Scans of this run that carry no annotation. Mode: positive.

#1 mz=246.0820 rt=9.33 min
LARGE [30-100%]: m/z 124.088 / 145.064 / 186.094 / 187.099
MEDIUM [10-30%]: m/z 165.025 / 200.105
SMALL [0-10%]: m/z 115.058 / 116.060 / 117.075 / 118.918 / 119.085 / 127.055 / 129.067 / 130.065 / 131.087 / 133.072 / 133.102 / 135.113 / 144.077 / 146.060 / 146.089 / 157.090 / 163.115 / 164.917 / 171.071 / 172.081 / 173.081 / 187.150 / 188.101 / 190.100 / 200.158 / 203.066 / 216.101 / 230.095 / 231.110 / 232.076

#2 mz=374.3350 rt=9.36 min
LARGE [30-100%]: m/z 326.343
MEDIUM [10-30%]: m/z 58.067 / 118.085 / 179.151 / 275.214 / 293.194 / 326.323 / 338.346 / 356.349 / 359.128 / 374.340
SMALL [0-10%]: m/z 83.083 / 86.062 / 101.059 / 104.065 / 119.069 / 119.082 / 122.084 / 179.185 / 249.884 / 255.211 / 263.137 / 275.147 / 285.137 / 287.130 / 302.307 / 312.338 / 313.332 / 316.185 / 327.347 / 333.224 / 334.203 / 334.238 / 334.842 / 357.192 / 360.148

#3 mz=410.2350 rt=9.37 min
LARGE [30-100%]: m/z 251.143 / 279.138
MEDIUM [10-30%]: m/z 131.086 / 155.086 / 252.145 / 279.155 / 328.196
SMALL [0-10%]: m/z 121.098 / 123.870 / 160.079 / 185.103 / 192.117 / 200.121 / 205.135 / 223.110 / 223.119 / 227.153 / 237.124 / 241.164 / 249.120 / 251.122 / 265.115 / 265.128 / 280.907 / 284.210 / 304.309 / 305.301 / 306.216 / 324.151 / 329.199 / 348.213 / 366.276 / 366.291 / 371.168 / 386.826 / 392.283

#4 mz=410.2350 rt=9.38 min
LARGE [30-100%]: m/z 251.142 / 251.151 / 279.139 / 328.193 / 328.207
MEDIUM [10-30%]: m/z 195.126 / 223.120 / 227.114 / 239.182 / 252.145 / 255.131 / 265.123 / 269.161
SMALL [0-10%]: m/z 129.065 / 150.997 / 153.076 / 158.983 / 189.024 / 195.108 / 207.125 / 212.011 / 246.140 / 253.027 / 270.167 / 279.214 / 280.141 / 280.158 / 280.976 / 287.198 / 304.298 / 310.161 / 315.157 / 323.210 / 329.163 / 368.218 / 392.126

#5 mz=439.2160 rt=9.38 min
LARGE [30-100%]: m/z 357.147 / 357.161
MEDIUM [10-30%]: m/z 358.150
SMALL [0-10%]: m/z 51.039 / 115.116 / 210.159 / 250.175 / 263.179 / 266.170 / 358.163 / 392.318 / 392.333 / 394.295 / 395.204

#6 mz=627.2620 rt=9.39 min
LARGE [30-100%]: m/z 87.044 / 146.097 / 166.092 / 185.081 / 209.164 / 213.101 / 244.185 / 283.156 / 296.189 / 300.104 / 322.228 / 329.173 / 346.211 / 350.169 / 386.307 / 410.885 / 431.233 / 469.054 / 524.706 / 547.302 / 588.276 / 591.296 / 615.469 / 619.876

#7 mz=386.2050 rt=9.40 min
LARGE [30-100%]: m/z 304.153 / 304.169
MEDIUM [10-30%]: m/z 305.165 / 345.261
SMALL [0-10%]: m/z 79.049 / 93.071 / 127.116 / 176.065 / 176.076 / 176.192 / 177.078 / 179.105 / 183.111 / 205.093 / 222.975 / 223.112 / 226.102 / 237.130 / 253.189 / 260.983 / 271.214 / 278.291 / 284.208 / 297.275 / 298.288 / 305.148 / 305.890 / 324.325 / 331.167 / 334.126 / 340.994 / 341.300 / 346.266 / 351.226 / 368.332 / 374.044

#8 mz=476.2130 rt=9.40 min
LARGE [30-100%]: m/z 119.098 / 180.908 / 249.046 / 320.198 / 327.172 / 353.124 / 354.184 / 355.190 / 424.352 / 436.281
MEDIUM [10-30%]: m/z 80.058 / 110.981 / 145.093 / 169.052 / 194.083 / 219.176 / 227.948 / 233.044 / 235.114 / 263.125 / 263.174 / 266.163 / 283.019 / 288.108 / 331.154 / 348.899 / 352.129 / 355.167 / 357.150 / 365.108 / 367.179 / 390.191 / 430.316 / 435.251 / 458.495 / 459.314

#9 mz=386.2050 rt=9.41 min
LARGE [30-100%]: m/z 304.158
MEDIUM [10-30%]: m/z 258.152 / 305.162
SMALL [0-10%]: m/z 176.067 / 176.073 / 188.066 / 223.116 / 241.130 / 243.084 / 305.133 / 305.148 / 305.900 / 325.331 / 326.302 / 340.074 / 344.974 / 345.208 / 345.250 / 346.234 / 371.140

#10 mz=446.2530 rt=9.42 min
LARGE [30-100%]: m/z 231.137 / 309.217 / 365.222
MEDIUM [10-30%]: m/z 87.061 / 103.058 / 105.026 / 125.097 / 216.175 / 224.071 / 227.139 / 237.042 / 239.168 / 241.119 / 245.116 / 263.142 / 263.178 / 264.165 / 278.213 / 280.259 / 291.159 / 292.167 / 309.176 / 311.175 / 318.187 / 322.225 / 341.019 / 343.272 / 347.170 / 352.930 / 359.185 / 360.193 / 370.238 / 377.336 / 387.219 / 406.210 / 411.261

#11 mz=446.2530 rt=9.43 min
LARGE [30-100%]: m/z 203.141 / 255.124 / 263.167 / 275.061 / 277.178 / 291.156 / 305.187 / 364.139 / 405.134 / 410.131
MEDIUM [10-30%]: m/z 91.064 / 100.035 / 105.069 / 108.018 / 135.969 / 147.071 / 165.058 / 208.129 / 213.115 / 223.073 / 231.147 / 242.201 / 266.110 / 297.236 / 302.221 / 305.175 / 331.223 / 335.195 / 357.216 / 370.149 / 375.211 / 399.910 / 406.050 / 406.255 / 410.265 / 410.298

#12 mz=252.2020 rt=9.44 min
LARGE [30-100%]: m/z 77.039 / 81.070 / 95.090 / 105.028 / 105.039 / 117.006 / 126.098 / 129.073 / 132.100 / 136.068 / 160.985 / 160.994 / 222.133 / 235.175
MEDIUM [10-30%]: m/z 57.068 / 71.051 / 79.058 / 82.081 / 95.085 / 106.062 / 112.078 / 116.061 / 126.127 / 136.115 / 145.099 / 156.098 / 158.091 / 165.022 / 166.129 / 175.009 / 178.070 / 194.197 / 209.125 / 219.028 / 223.113 / 237.122

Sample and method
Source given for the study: cover crops
Preparation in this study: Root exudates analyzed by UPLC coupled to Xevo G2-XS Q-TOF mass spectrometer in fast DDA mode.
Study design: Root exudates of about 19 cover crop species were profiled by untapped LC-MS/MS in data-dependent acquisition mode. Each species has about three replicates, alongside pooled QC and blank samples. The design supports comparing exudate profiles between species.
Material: root exudate
Title: CoverCrop RootExudates LCMS/MS DDA
Repository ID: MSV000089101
